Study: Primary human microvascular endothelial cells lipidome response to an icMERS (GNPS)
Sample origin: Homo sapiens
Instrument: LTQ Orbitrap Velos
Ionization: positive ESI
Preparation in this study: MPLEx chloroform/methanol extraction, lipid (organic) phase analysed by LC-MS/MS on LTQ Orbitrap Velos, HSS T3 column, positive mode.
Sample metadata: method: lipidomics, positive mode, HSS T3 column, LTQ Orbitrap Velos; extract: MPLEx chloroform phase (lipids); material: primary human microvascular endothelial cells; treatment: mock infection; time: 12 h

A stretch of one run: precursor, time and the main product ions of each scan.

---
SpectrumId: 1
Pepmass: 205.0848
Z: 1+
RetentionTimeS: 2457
Mz: [95.085, 121.101, 123.115, 128.832, 135.117, 149.058, 149.132, 177.052, 182.783, 205.086]
relInt: [0.404, 0.493, 0.302, 0.329, 1.000, 0.504, 0.911, 0.501, 0.304, 0.862]

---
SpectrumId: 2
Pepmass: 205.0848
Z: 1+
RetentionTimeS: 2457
Mz: [135.097, 147.179, 149.029, 177.211, 187.152, 188.154]
relInt: [0.253, 0.035, 1.000, 0.034, 0.110, 0.037]

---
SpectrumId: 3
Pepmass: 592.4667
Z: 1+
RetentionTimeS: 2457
Mz: [104.106, 124.999, 184.073, 592.468]
relInt: [1.000, 0.041, 0.214, 0.607]

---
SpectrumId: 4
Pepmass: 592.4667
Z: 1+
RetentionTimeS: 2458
Mz: [184.100, 326.023, 480.294, 515.476, 531.392, 532.593, 533.527, 534.506, 535.707, 536.405, 556.432, 573.491, 574.536, 575.480]
relInt: [0.161, 0.052, 0.056, 0.141, 0.229, 0.174, 0.200, 0.074, 0.083, 0.410, 0.130, 0.125, 1.000, 0.291]

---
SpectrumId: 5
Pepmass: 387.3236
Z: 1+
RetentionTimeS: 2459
Mz: [135.080, 149.059, 173.095, 177.090, 187.111, 201.127, 219.137, 243.173, 331.145, 387.324]
relInt: [0.024, 0.039, 0.227, 0.043, 0.030, 0.964, 0.070, 0.043, 0.027, 1.000]

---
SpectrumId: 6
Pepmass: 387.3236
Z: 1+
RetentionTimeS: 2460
Mz: [149.120, 173.086, 177.065, 201.100, 203.161, 217.150, 219.121, 243.193, 261.193, 331.163, 352.287, 359.385, 369.332, 370.300]
relInt: [0.021, 0.116, 0.026, 1.000, 0.022, 0.060, 0.107, 0.119, 0.028, 0.078, 0.036, 0.029, 0.092, 0.074]

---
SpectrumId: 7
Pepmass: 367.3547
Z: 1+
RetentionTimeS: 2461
Mz: [123.103, 185.187, 199.227, 213.204, 227.243, 255.258, 269.276, 283.181, 297.352, 311.314, 325.251, 331.364, 335.381, 349.379]
relInt: [0.037, 0.037, 0.060, 0.059, 0.096, 0.094, 0.132, 0.108, 0.106, 0.218, 0.052, 0.134, 0.042, 1.000]

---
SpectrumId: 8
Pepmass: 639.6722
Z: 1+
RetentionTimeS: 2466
Mz: [314.299, 326.377, 353.386, 398.182, 527.357, 551.514, 579.702, 581.435, 583.354, 584.329, 603.438, 604.660, 621.599, 622.631]
relInt: [0.402, 0.241, 0.074, 0.058, 0.064, 0.059, 0.109, 0.173, 1.000, 0.122, 0.054, 0.065, 0.356, 0.229]

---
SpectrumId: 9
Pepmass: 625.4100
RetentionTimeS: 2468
Mz: [201.064, 251.069, 269.198, 339.272, 341.223, 411.252, 503.437, 515.333, 517.327, 519.296, 533.316, 568.336, 569.331, 607.386]
relInt: [0.038, 0.098, 0.037, 0.221, 0.077, 0.065, 0.087, 0.283, 0.287, 0.077, 0.392, 0.037, 0.182, 1.000]

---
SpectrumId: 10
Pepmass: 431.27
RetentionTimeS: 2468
Mz: [118.122, 314.341, 319.145, 375.207, 431.271]
relInt: [0.092, 0.125, 0.117, 1.000, 0.244]

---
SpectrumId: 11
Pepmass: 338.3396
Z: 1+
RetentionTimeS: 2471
Mz: [111.142, 123.122, 184.210, 212.186, 226.286, 240.248, 254.224, 268.313, 282.341, 296.308, 303.338, 320.352, 321.306, 321.907]
relInt: [0.053, 0.047, 0.042, 0.070, 0.059, 0.119, 0.089, 0.114, 0.104, 0.051, 0.538, 0.133, 1.000, 0.044]

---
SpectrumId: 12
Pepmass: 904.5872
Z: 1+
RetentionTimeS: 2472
Mz: [262.085, 286.968, 314.374, 644.668, 669.895, 800.276, 807.669, 813.487, 817.583, 818.610, 858.740, 868.923, 886.696, 887.794]
relInt: [0.235, 0.295, 0.496, 0.280, 0.270, 0.221, 0.214, 0.882, 0.295, 0.240, 0.344, 0.361, 1.000, 0.728]

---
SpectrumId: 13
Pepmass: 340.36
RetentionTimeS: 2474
Mz: [267.313, 284.341, 305.221, 322.378]
relInt: [0.080, 1.000, 0.039, 0.374]

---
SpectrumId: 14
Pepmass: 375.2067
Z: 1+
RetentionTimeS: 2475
Mz: [263.188, 319.173, 320.182, 357.395, 358.270]
relInt: [0.032, 1.000, 0.061, 0.057, 0.021]

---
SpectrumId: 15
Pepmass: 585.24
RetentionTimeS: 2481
Mz: [211.168, 340.071, 341.304, 419.449, 445.508, 472.531, 473.455, 482.371, 527.457, 529.314, 538.601, 566.525, 567.689, 568.309]
relInt: [0.309, 0.229, 0.034, 0.033, 0.037, 0.083, 0.033, 0.029, 0.069, 0.242, 0.036, 0.190, 0.718, 1.000]

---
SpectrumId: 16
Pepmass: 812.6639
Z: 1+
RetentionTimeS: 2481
Mz: [184.073, 319.145, 326.341, 375.207, 431.269, 487.332]
relInt: [0.069, 0.143, 0.642, 1.000, 0.338, 0.045]

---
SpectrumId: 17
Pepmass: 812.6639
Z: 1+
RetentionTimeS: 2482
Mz: [326.375, 375.212, 431.321, 487.348, 488.056, 627.642]
relInt: [0.419, 0.029, 0.136, 1.000, 0.025, 0.183]

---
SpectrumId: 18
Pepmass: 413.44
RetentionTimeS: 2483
Mz: [203.216, 245.157, 255.292, 283.202, 287.166, 301.301, 312.776, 355.312, 357.341, 366.452, 377.430, 381.406, 395.390, 396.389]
relInt: [0.118, 0.118, 0.107, 0.220, 0.172, 0.351, 0.110, 0.101, 0.266, 0.349, 0.095, 0.117, 1.000, 0.525]

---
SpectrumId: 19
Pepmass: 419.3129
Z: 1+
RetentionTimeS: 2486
Mz: [113.043, 123.127, 127.073, 149.001, 261.126, 275.060, 289.196, 293.179, 307.338, 321.207, 361.412, 363.219, 401.370, 402.318]
relInt: [0.058, 0.038, 0.533, 0.489, 0.127, 1.000, 0.098, 0.194, 0.038, 0.040, 0.046, 0.142, 0.497, 0.046]

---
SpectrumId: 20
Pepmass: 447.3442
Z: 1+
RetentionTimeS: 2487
Mz: [85.080, 99.095, 141.121, 149.079, 166.977, 289.054, 307.174, 335.363, 389.418, 391.236, 411.441, 429.375, 430.284, 431.156]
relInt: [0.336, 0.249, 0.889, 0.146, 0.075, 1.000, 0.915, 0.068, 0.088, 0.770, 0.093, 0.824, 0.065, 0.068]

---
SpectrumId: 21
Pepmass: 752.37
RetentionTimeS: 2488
Mz: [184.028, 227.273, 480.424, 611.592, 622.486, 651.595, 665.512, 689.800, 694.619, 707.551, 717.506, 733.756, 734.681, 735.679]
relInt: [1.000, 0.068, 0.081, 0.159, 0.069, 0.075, 0.291, 0.085, 0.076, 0.244, 0.174, 0.078, 0.239, 0.181]

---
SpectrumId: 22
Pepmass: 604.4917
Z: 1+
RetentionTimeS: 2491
Mz: [265.247, 266.264, 530.538, 544.515, 545.876, 546.578, 548.448, 549.466, 558.411, 559.426, 569.442, 586.556, 587.489, 592.792]
relInt: [0.651, 0.276, 0.161, 0.219, 0.173, 0.179, 0.173, 0.400, 0.153, 0.748, 0.171, 1.000, 0.435, 0.163]

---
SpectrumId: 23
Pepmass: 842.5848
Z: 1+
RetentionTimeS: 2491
Mz: [181.028, 184.073, 195.199, 227.200, 262.252, 306.666, 309.277, 369.181, 370.183, 406.096, 516.965, 656.554, 730.330, 786.387]
relInt: [0.056, 1.000, 0.051, 0.157, 0.081, 0.050, 0.135, 0.474, 0.332, 0.054, 0.051, 0.060, 0.112, 0.186]

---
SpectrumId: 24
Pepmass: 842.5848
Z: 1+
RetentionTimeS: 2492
Mz: [369.164, 370.237, 657.624, 662.493, 730.341, 751.594, 785.658, 786.422, 787.341, 806.559, 808.635, 822.555, 824.567, 825.645]
relInt: [0.074, 0.055, 0.478, 0.069, 0.054, 0.072, 0.098, 0.570, 0.067, 0.142, 0.323, 0.054, 1.000, 0.081]

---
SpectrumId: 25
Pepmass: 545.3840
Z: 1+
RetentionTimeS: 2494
Mz: [233.218, 306.189, 307.223, 403.292, 433.377, 459.427, 487.512, 488.694, 489.342, 499.448, 502.412, 509.695, 527.445, 528.397]
relInt: [0.099, 0.175, 0.153, 0.102, 0.125, 0.101, 0.140, 0.198, 0.815, 0.114, 0.102, 0.119, 1.000, 0.168]

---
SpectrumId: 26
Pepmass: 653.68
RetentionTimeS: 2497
Mz: [227.213, 255.241, 256.305, 283.291, 284.270, 326.406, 327.377, 328.382, 341.385, 367.371, 369.328, 597.413, 607.470, 635.540]
relInt: [0.073, 0.173, 0.046, 0.115, 0.032, 0.472, 1.000, 0.466, 0.035, 0.041, 0.027, 0.048, 0.060, 0.058]

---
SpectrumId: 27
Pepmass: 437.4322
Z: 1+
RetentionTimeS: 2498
Mz: [95.099, 109.128, 111.062, 125.138, 137.106, 151.099, 165.143, 193.196, 381.297, 392.368, 393.424, 401.443, 419.448, 420.451]
relInt: [0.101, 0.143, 0.096, 0.100, 0.118, 0.417, 0.128, 0.115, 0.304, 0.250, 0.141, 0.225, 1.000, 0.101]

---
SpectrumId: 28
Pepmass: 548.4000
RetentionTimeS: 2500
Mz: [155.010, 210.185, 211.188, 227.211, 228.214, 376.392, 394.403, 447.266, 474.369, 503.328, 530.394, 530.490, 531.495, 548.406]
relInt: [0.080, 0.395, 0.118, 0.208, 0.066, 1.000, 0.655, 0.033, 0.175, 0.025, 0.564, 0.061, 0.038, 0.970]

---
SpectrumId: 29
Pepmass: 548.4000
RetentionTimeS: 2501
Mz: [210.182, 211.176, 227.197, 376.409, 394.441, 503.247, 505.332, 530.411, 531.416]
relInt: [0.065, 0.026, 0.021, 0.049, 0.306, 0.045, 0.035, 1.000, 0.107]

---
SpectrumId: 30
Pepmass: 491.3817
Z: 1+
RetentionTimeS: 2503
Mz: [123.140, 151.178, 179.153, 193.168, 417.484, 431.447, 433.465, 434.450, 435.414, 445.521, 455.536, 463.439, 473.476, 474.356]
relInt: [0.070, 0.050, 0.028, 0.030, 0.040, 0.099, 0.167, 0.027, 0.102, 0.043, 0.097, 0.032, 1.000, 0.065]

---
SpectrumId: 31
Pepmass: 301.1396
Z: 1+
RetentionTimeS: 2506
Mz: [99.086, 126.878, 190.809, 194.962, 240.232, 245.117, 282.314, 283.319, 301.140]
relInt: [0.011, 0.011, 0.014, 0.014, 0.052, 0.013, 0.042, 0.016, 1.000]

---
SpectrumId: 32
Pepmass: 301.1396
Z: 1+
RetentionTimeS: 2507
Mz: [137.139, 161.150, 171.055, 175.217, 179.065, 203.147, 213.266, 217.188, 231.190, 240.238, 241.230, 245.059, 255.256, 284.284]
relInt: [0.364, 0.402, 0.213, 0.407, 0.192, 0.402, 0.325, 0.509, 0.294, 1.000, 0.620, 0.950, 0.292, 0.677]

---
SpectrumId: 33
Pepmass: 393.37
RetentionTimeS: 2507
Mz: [95.085, 97.101, 109.101, 111.116, 113.059, 123.116, 137.095, 137.132, 151.148, 155.106, 165.163, 183.137, 375.361, 393.367]
relInt: [0.639, 0.405, 0.850, 0.383, 0.576, 0.807, 0.254, 0.702, 0.349, 0.408, 0.304, 0.434, 0.250, 1.000]

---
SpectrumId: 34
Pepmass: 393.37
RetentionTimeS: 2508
Mz: [109.125, 123.080, 151.119, 165.170, 207.195, 249.261, 267.242, 281.224, 309.240, 337.367, 347.399, 357.383, 375.371, 376.275]
relInt: [0.100, 0.081, 0.081, 0.083, 0.081, 0.078, 0.085, 0.096, 0.128, 0.083, 0.080, 0.201, 1.000, 0.475]

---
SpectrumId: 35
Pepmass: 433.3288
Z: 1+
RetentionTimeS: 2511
Mz: [127.132, 141.129, 149.032, 195.206, 275.136, 288.130, 289.185, 293.277, 307.230, 377.448, 415.413]
relInt: [0.531, 0.643, 0.178, 0.034, 1.000, 0.036, 0.847, 0.160, 0.172, 0.022, 0.106]

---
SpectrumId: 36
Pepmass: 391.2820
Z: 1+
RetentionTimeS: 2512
Mz: [113.113, 123.092, 149.027, 166.993, 191.154, 205.162, 261.054, 279.140, 293.365, 307.304, 335.237, 355.323, 363.196, 373.328]
relInt: [0.325, 0.036, 1.000, 0.217, 0.027, 0.052, 0.145, 0.887, 0.027, 0.035, 0.089, 0.028, 0.090, 0.268]

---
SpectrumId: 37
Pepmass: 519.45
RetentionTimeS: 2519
Mz: [251.099, 363.317, 364.309, 365.311, 405.348, 406.339, 407.349, 463.267, 473.349, 483.574, 501.448, 502.417, 503.447, 504.464]
relInt: [0.022, 0.023, 0.101, 0.123, 0.092, 0.646, 1.000, 0.069, 0.022, 0.031, 0.270, 0.026, 0.030, 0.186]

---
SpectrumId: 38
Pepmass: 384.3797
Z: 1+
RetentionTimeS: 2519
Mz: [97.101, 226.216, 240.231, 272.294, 299.163, 300.289, 310.309, 323.329, 324.361, 342.371, 354.373, 356.384, 366.371, 384.381]
relInt: [0.027, 0.022, 0.022, 0.053, 0.037, 0.039, 0.452, 0.155, 0.117, 0.070, 0.031, 0.020, 1.000, 0.268]

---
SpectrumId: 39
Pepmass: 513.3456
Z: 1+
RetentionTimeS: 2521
Mz: [401.222, 457.284, 513.347]
relInt: [0.177, 1.000, 0.218]

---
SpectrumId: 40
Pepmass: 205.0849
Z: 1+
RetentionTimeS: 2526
Mz: [98.873, 103.107, 135.117, 149.058, 177.090, 205.085]
relInt: [0.312, 0.451, 0.696, 0.545, 0.624, 1.000]

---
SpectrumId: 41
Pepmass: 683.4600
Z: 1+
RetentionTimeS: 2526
Mz: [109.881, 118.851, 123.117, 181.082, 252.266, 264.268, 265.271, 282.276, 300.325, 314.341, 353.248, 370.403, 487.257, 513.420]
relInt: [0.057, 0.050, 0.050, 0.059, 0.066, 0.660, 0.264, 0.105, 0.086, 0.275, 0.049, 1.000, 0.051, 0.050]

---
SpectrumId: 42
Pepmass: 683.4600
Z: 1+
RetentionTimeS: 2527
Mz: [264.263, 265.260, 370.413, 502.544, 503.572, 505.660, 520.868, 521.628, 571.610, 623.669, 625.502, 627.474, 665.665, 666.345]
relInt: [0.162, 0.139, 0.925, 0.145, 0.238, 0.046, 0.059, 0.052, 0.124, 0.049, 0.061, 0.074, 0.489, 1.000]

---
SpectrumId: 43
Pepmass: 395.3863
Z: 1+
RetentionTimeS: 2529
Mz: [95.085, 97.101, 107.085, 109.101, 111.116, 121.101, 123.116, 125.095, 125.132, 135.116, 137.132, 149.132, 151.148, 191.178]
relInt: [0.429, 0.447, 0.217, 1.000, 0.332, 0.232, 0.547, 0.245, 0.114, 0.169, 0.254, 0.401, 0.323, 0.120]

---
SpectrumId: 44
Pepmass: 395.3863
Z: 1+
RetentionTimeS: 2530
Mz: [95.123, 97.078, 109.105, 111.068, 123.100, 125.150, 137.134, 149.131, 191.148, 319.338, 339.146, 359.394, 377.380, 378.290]
relInt: [0.073, 0.115, 0.112, 0.093, 0.151, 0.077, 0.073, 0.163, 0.248, 0.087, 0.125, 0.468, 1.000, 0.100]

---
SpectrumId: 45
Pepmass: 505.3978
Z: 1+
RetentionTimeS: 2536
Mz: [151.081, 351.419, 377.396, 392.255, 393.272, 445.414, 447.358, 448.305, 449.270, 459.473, 469.376, 487.452, 488.443, 496.711]
relInt: [0.038, 0.038, 0.055, 0.039, 0.099, 0.083, 0.085, 0.288, 0.881, 0.053, 0.097, 1.000, 0.081, 0.048]

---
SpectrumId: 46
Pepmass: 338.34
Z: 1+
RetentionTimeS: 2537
Mz: [109.112, 156.110, 163.203, 184.090, 198.208, 212.269, 226.227, 240.255, 268.328, 282.258, 294.367, 303.314, 320.324, 321.333]
relInt: [0.044, 0.033, 0.036, 0.051, 0.043, 0.109, 0.121, 0.113, 0.124, 0.102, 0.031, 0.360, 0.151, 1.000]

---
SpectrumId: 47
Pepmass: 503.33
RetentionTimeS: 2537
Mz: [251.046, 307.108, 335.140, 363.171, 363.317, 364.325, 391.202, 419.233, 447.264]
relInt: [0.044, 0.302, 0.169, 0.562, 0.020, 0.030, 1.000, 0.033, 0.244]

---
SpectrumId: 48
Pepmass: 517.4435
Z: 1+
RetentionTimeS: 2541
Mz: [251.147, 363.316, 405.347, 405.973, 445.415, 502.448]
relInt: [0.024, 0.168, 1.000, 0.044, 0.051, 0.136]

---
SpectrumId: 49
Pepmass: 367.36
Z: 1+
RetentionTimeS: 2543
Mz: [123.114, 137.170, 207.231, 227.170, 241.249, 255.273, 269.254, 285.342, 297.325, 311.249, 325.326, 331.322, 335.409, 349.376]
relInt: [0.047, 0.033, 0.037, 0.054, 0.062, 0.067, 0.060, 0.055, 0.051, 0.247, 0.033, 0.153, 0.060, 1.000]

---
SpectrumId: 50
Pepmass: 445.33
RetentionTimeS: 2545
Mz: [85.112, 99.129, 132.118, 139.151, 141.122, 287.068, 289.216, 305.243, 307.217, 314.372, 333.334, 389.214, 427.405, 428.932]
relInt: [0.196, 0.167, 0.797, 0.994, 0.567, 0.537, 0.554, 0.202, 0.964, 0.919, 0.445, 0.914, 1.000, 0.416]

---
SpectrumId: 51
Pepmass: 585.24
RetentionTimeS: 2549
Mz: [211.222, 298.975, 340.252, 419.293, 472.468, 473.362, 482.501, 527.624, 528.635, 529.460, 538.663, 566.575, 567.554, 568.325]
relInt: [0.234, 0.042, 0.302, 0.052, 0.112, 0.101, 0.043, 0.050, 0.063, 0.395, 0.042, 0.384, 0.797, 1.000]

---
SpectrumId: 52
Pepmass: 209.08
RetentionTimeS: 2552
Mz: [121.117, 149.001, 151.118, 167.042, 182.224, 191.090]
relInt: [0.023, 0.785, 0.023, 0.498, 0.065, 1.000]

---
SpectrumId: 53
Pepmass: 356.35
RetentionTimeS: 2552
Mz: [97.101, 100.111, 212.237, 285.298, 294.314, 296.330, 298.345, 300.325, 308.330, 326.341, 338.343, 338.375, 339.324, 356.353]
relInt: [0.008, 0.009, 0.008, 0.011, 0.011, 0.016, 0.010, 0.015, 0.016, 0.228, 0.033, 0.032, 0.083, 1.000]

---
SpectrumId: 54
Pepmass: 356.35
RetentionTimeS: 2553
Mz: [171.081, 184.132, 203.161, 282.276, 283.154, 296.369, 298.282, 300.365, 310.384, 326.379, 327.337, 338.358, 339.298, 348.190]
relInt: [0.031, 0.036, 0.038, 0.066, 0.034, 0.074, 0.041, 0.126, 0.048, 0.389, 0.038, 0.754, 1.000, 0.035]

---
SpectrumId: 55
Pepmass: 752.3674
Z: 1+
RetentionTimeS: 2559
Mz: [184.054, 227.177, 498.493, 611.595, 651.425, 661.599, 665.432, 681.499, 692.604, 694.674, 717.596, 733.689, 734.587, 735.730]
relInt: [1.000, 0.044, 0.057, 0.093, 0.102, 0.047, 0.075, 0.046, 0.051, 0.048, 0.072, 0.057, 0.293, 0.102]

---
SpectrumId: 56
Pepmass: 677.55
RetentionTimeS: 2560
Mz: [184.073, 185.076, 186.077]
relInt: [1.000, 0.289, 0.125]

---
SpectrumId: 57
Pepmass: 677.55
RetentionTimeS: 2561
Mz: [184.038, 185.023, 186.042, 621.308, 659.548, 660.616]
relInt: [1.000, 0.368, 0.157, 0.079, 0.206, 0.034]

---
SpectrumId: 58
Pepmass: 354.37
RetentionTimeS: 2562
Mz: [267.070, 270.329, 281.281, 284.342, 286.340, 291.280, 295.307, 296.305, 309.373, 336.365, 337.311]
relInt: [0.037, 0.032, 0.027, 1.000, 0.069, 0.027, 0.206, 0.027, 0.060, 0.413, 0.076]

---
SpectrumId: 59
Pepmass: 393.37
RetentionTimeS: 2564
Mz: [95.085, 97.101, 109.101, 111.116, 123.116, 137.132, 141.091, 151.148, 165.127, 165.163, 179.179, 183.137, 375.361, 393.371]
relInt: [0.263, 0.174, 0.396, 0.233, 0.412, 0.409, 0.143, 0.247, 0.150, 0.216, 0.166, 0.474, 0.439, 1.000]

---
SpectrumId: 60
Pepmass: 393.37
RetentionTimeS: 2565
Mz: [165.150, 239.178, 249.229, 253.233, 267.210, 281.253, 295.261, 309.325, 323.306, 337.324, 347.344, 357.425, 375.350, 376.271]
relInt: [0.085, 0.091, 0.085, 0.094, 0.117, 0.109, 0.123, 0.162, 0.081, 0.082, 0.084, 0.136, 1.000, 0.208]

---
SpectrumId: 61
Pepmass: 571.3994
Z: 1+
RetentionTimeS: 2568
Mz: [448.510, 458.487, 459.335, 513.602, 515.414, 516.449, 527.288, 528.271, 535.537, 536.625, 552.805, 553.563, 554.486, 563.218]
relInt: [0.066, 0.093, 0.089, 0.213, 0.807, 0.074, 0.147, 0.097, 0.120, 0.121, 0.283, 1.000, 0.525, 0.428]

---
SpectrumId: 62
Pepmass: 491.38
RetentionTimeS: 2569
Mz: [109.133, 123.152, 191.222, 193.207, 253.217, 417.366, 431.496, 433.453, 435.394, 445.485, 446.346, 455.412, 473.468, 474.468]
relInt: [0.033, 0.071, 0.031, 0.034, 0.025, 0.037, 0.064, 0.082, 0.047, 0.050, 0.038, 0.100, 1.000, 0.034]

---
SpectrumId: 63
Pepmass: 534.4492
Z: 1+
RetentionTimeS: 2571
Mz: [109.101, 111.115, 119.855, 123.116, 306.313, 334.344, 387.683, 407.969, 447.226, 532.815]
relInt: [1.000, 0.747, 0.504, 0.870, 0.849, 0.461, 0.492, 0.432, 0.501, 0.572]

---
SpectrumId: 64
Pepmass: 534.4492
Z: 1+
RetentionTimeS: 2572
Mz: [306.334, 447.336, 474.434, 476.449, 477.478, 478.396, 479.362, 488.560, 489.491, 498.595, 499.439, 516.483, 517.503, 519.565]
relInt: [0.058, 0.047, 0.087, 0.076, 0.039, 0.094, 0.123, 0.065, 0.070, 0.109, 0.089, 1.000, 0.267, 0.037]

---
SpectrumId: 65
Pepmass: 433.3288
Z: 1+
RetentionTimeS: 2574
Mz: [85.100, 99.110, 127.074, 141.141, 149.008, 195.072, 275.062, 289.052, 293.148, 307.201, 321.234, 363.227, 375.446, 415.374]
relInt: [0.390, 0.178, 0.582, 0.736, 0.446, 0.074, 1.000, 0.845, 0.369, 0.324, 0.042, 0.043, 0.043, 0.251]

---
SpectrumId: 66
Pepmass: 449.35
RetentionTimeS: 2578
Mz: [99.081, 123.072, 141.092, 142.125, 151.099, 290.187, 291.141, 307.226, 308.198, 309.181, 391.400, 393.385, 413.455, 431.458]
relInt: [0.098, 0.155, 0.325, 0.257, 0.100, 0.167, 0.191, 0.096, 0.354, 0.450, 0.149, 0.099, 0.097, 1.000]

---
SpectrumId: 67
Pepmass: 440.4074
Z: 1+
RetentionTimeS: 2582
Mz: [123.116, 283.262, 300.288, 340.320, 384.346, 440.408]
relInt: [0.031, 0.190, 0.213, 0.896, 0.035, 1.000]

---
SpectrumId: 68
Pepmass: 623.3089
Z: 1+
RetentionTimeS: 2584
Mz: [267.263, 322.030, 511.298, 567.352, 604.517, 605.765, 606.404]
relInt: [0.196, 0.124, 0.127, 1.000, 0.029, 0.179, 0.280]

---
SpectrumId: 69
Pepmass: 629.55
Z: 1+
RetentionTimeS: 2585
Mz: [271.223, 314.371, 315.374, 341.317, 342.336, 343.411, 345.281, 517.463, 518.444, 611.637, 612.590]
relInt: [0.054, 0.358, 0.441, 1.000, 0.142, 0.073, 0.047, 0.085, 0.021, 0.083, 0.034]

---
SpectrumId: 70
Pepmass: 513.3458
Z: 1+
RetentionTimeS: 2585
Mz: [345.160, 401.223, 457.285, 513.347]
relInt: [0.021, 0.353, 1.000, 0.234]

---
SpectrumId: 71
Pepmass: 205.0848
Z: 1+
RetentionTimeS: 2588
Mz: [121.118, 123.003, 135.173, 145.096, 146.941, 149.049, 177.160, 187.106]
relInt: [0.052, 0.026, 0.118, 0.024, 0.038, 1.000, 0.051, 0.105]

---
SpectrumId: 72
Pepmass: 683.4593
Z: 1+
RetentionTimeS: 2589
Mz: [164.100, 179.912, 184.072, 186.795, 239.061, 258.852, 300.325, 314.341, 338.240, 370.403, 412.733, 590.719, 645.750]
relInt: [0.070, 0.059, 0.108, 0.054, 0.056, 0.050, 0.083, 0.400, 0.056, 1.000, 0.067, 0.051, 0.066]

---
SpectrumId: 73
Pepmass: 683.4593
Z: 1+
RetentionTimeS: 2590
Mz: [314.283, 370.395, 429.144, 571.465, 607.544, 623.410, 625.519, 627.276, 638.600, 647.776, 664.660, 665.561, 666.343, 667.750]
relInt: [0.169, 1.000, 0.087, 0.149, 0.066, 0.079, 0.125, 0.067, 0.079, 0.118, 0.124, 0.715, 0.834, 0.068]

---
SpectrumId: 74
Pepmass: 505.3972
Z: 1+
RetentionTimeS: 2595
Mz: [151.154, 165.217, 209.228, 241.261, 319.387, 375.432, 407.341, 445.665, 447.492, 449.429, 469.445, 487.526, 488.442, 497.034]
relInt: [0.031, 0.025, 0.026, 0.023, 0.035, 0.027, 0.029, 0.034, 0.058, 0.098, 0.040, 1.000, 0.034, 0.064]

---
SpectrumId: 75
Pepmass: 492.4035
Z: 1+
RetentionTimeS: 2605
Mz: [138.106, 169.187, 433.370, 437.204, 447.405, 448.362, 449.390, 457.659, 475.466, 476.511]
relInt: [0.023, 0.038, 0.033, 0.143, 0.140, 1.000, 0.026, 0.024, 0.485, 0.030]

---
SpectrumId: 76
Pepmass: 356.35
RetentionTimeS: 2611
Mz: [95.085, 97.100, 100.111, 123.116, 294.314, 296.328, 300.325, 308.331, 310.311, 326.341, 328.319, 338.342, 338.370, 339.324]
relInt: [0.053, 0.038, 0.040, 0.035, 0.164, 0.040, 0.138, 0.096, 0.043, 1.000, 0.087, 0.268, 0.211, 0.819]

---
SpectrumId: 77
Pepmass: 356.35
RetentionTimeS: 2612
Mz: [326.381, 338.409, 339.370]
relInt: [0.191, 0.271, 1.000]

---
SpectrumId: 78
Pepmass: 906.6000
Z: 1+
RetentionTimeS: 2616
Mz: [283.062, 284.236, 287.044, 625.534, 646.543, 647.552, 819.748, 844.978, 870.663, 871.531, 880.867, 887.129, 888.702, 889.638]
relInt: [0.171, 0.081, 0.140, 0.086, 0.105, 1.000, 0.039, 0.042, 0.043, 0.042, 0.043, 0.032, 0.079, 0.076]

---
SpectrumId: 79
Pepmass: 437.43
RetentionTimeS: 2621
Mz: [109.063, 111.087, 123.096, 125.124, 137.124, 151.112, 165.120, 193.219, 377.445, 381.161, 392.406, 393.364, 401.422, 419.397]
relInt: [0.104, 0.066, 0.126, 0.066, 0.106, 0.144, 0.065, 0.073, 0.074, 0.067, 0.130, 0.129, 0.147, 1.000]

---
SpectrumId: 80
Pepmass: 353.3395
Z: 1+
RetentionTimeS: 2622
Mz: [95.085, 97.064, 97.101, 107.085, 109.101, 111.080, 111.116, 121.101, 123.116, 135.116, 137.132, 149.132, 297.148, 335.329]
relInt: [0.499, 0.126, 0.403, 0.149, 0.486, 0.135, 0.230, 0.182, 0.218, 0.187, 0.128, 0.144, 0.153, 1.000]

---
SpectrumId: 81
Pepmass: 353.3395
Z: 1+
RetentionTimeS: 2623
Mz: [83.099, 111.130, 125.129, 135.175, 151.161, 283.255, 285.290, 293.335, 295.257, 297.215, 311.331, 317.317, 335.332, 336.379]
relInt: [0.057, 0.062, 0.046, 0.063, 0.055, 0.041, 0.240, 0.057, 0.050, 0.066, 0.067, 0.442, 1.000, 0.070]

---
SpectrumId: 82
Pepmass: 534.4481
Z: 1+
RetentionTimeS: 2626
Mz: [193.199, 399.113, 447.472, 471.542, 474.432, 476.490, 477.505, 478.334, 479.461, 490.576, 502.597, 506.534, 516.485, 517.415]
relInt: [0.038, 0.035, 0.210, 0.051, 0.046, 0.058, 0.065, 0.077, 0.054, 0.034, 0.086, 0.064, 1.000, 0.420]

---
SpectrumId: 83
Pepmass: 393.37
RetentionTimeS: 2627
Mz: [95.085, 97.101, 109.101, 111.116, 123.116, 137.132, 151.148, 165.127, 165.163, 179.179, 183.137, 249.221, 375.361, 393.371]
relInt: [0.337, 0.238, 0.518, 0.256, 0.502, 0.578, 0.311, 0.170, 0.245, 0.238, 0.613, 0.173, 0.543, 1.000]

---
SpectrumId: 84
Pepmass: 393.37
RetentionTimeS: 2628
Mz: [183.152, 239.210, 249.229, 253.216, 267.229, 281.251, 295.227, 309.271, 323.350, 337.285, 347.330, 357.372, 375.376, 376.291]
relInt: [0.076, 0.097, 0.097, 0.107, 0.103, 0.126, 0.162, 0.191, 0.109, 0.095, 0.096, 0.123, 1.000, 0.178]

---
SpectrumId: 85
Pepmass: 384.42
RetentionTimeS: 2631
Mz: [212.265, 213.228, 272.325, 299.303, 300.355, 323.304, 342.424, 352.385, 354.391, 356.392, 366.386, 367.373]
relInt: [0.259, 0.020, 0.022, 0.022, 0.029, 0.094, 0.027, 0.022, 0.022, 0.064, 1.000, 0.128]

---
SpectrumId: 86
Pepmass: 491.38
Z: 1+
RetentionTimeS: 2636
Mz: [123.164, 137.170, 151.191, 165.154, 417.338, 431.469, 433.440, 435.125, 445.435, 455.497, 461.513, 463.471, 473.471, 474.508]
relInt: [0.085, 0.031, 0.044, 0.033, 0.032, 0.069, 0.075, 0.073, 0.053, 0.081, 0.032, 0.032, 1.000, 0.061]

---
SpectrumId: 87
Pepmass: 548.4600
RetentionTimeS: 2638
Mz: [227.238, 378.002, 437.347, 460.480, 488.669, 490.577, 491.543, 492.488, 493.345, 503.495, 512.576, 513.423, 530.508, 531.564]
relInt: [0.027, 0.026, 0.067, 0.035, 0.075, 0.043, 0.022, 0.101, 1.000, 0.027, 0.034, 0.034, 0.505, 0.307]

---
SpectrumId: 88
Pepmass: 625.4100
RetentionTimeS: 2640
Mz: [201.152, 251.038, 339.304, 341.262, 411.391, 503.499, 515.331, 517.458, 533.319, 568.528, 569.352, 606.741, 607.454, 608.459]
relInt: [0.062, 0.098, 0.333, 0.087, 0.078, 0.057, 0.240, 0.294, 0.431, 0.045, 0.375, 0.053, 1.000, 0.116]

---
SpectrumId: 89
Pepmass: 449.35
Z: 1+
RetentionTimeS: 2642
Mz: [85.110, 86.115, 99.131, 141.132, 142.146, 151.111, 289.082, 290.164, 291.184, 307.272, 308.236, 309.212, 391.471, 431.417]
relInt: [0.378, 0.181, 0.270, 1.000, 0.749, 0.092, 0.309, 0.708, 0.765, 0.136, 0.416, 0.580, 0.115, 0.763]

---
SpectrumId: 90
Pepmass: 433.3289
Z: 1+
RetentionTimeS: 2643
Mz: [85.091, 127.108, 141.083, 149.016, 177.051, 195.123, 275.086, 289.085, 293.217, 307.158, 311.234, 375.414, 415.385, 416.245]
relInt: [0.383, 0.618, 0.686, 0.331, 0.041, 0.176, 0.950, 1.000, 0.238, 0.231, 0.028, 0.038, 0.222, 0.026]

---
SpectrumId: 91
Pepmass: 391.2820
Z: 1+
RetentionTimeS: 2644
Mz: [113.117, 123.132, 148.993, 167.092, 205.222, 261.067, 265.287, 279.111, 289.184, 293.305, 333.379, 335.395, 372.360, 373.330]
relInt: [0.326, 0.033, 1.000, 0.234, 0.041, 0.160, 0.022, 0.999, 0.022, 0.032, 0.047, 0.072, 0.023, 0.266]
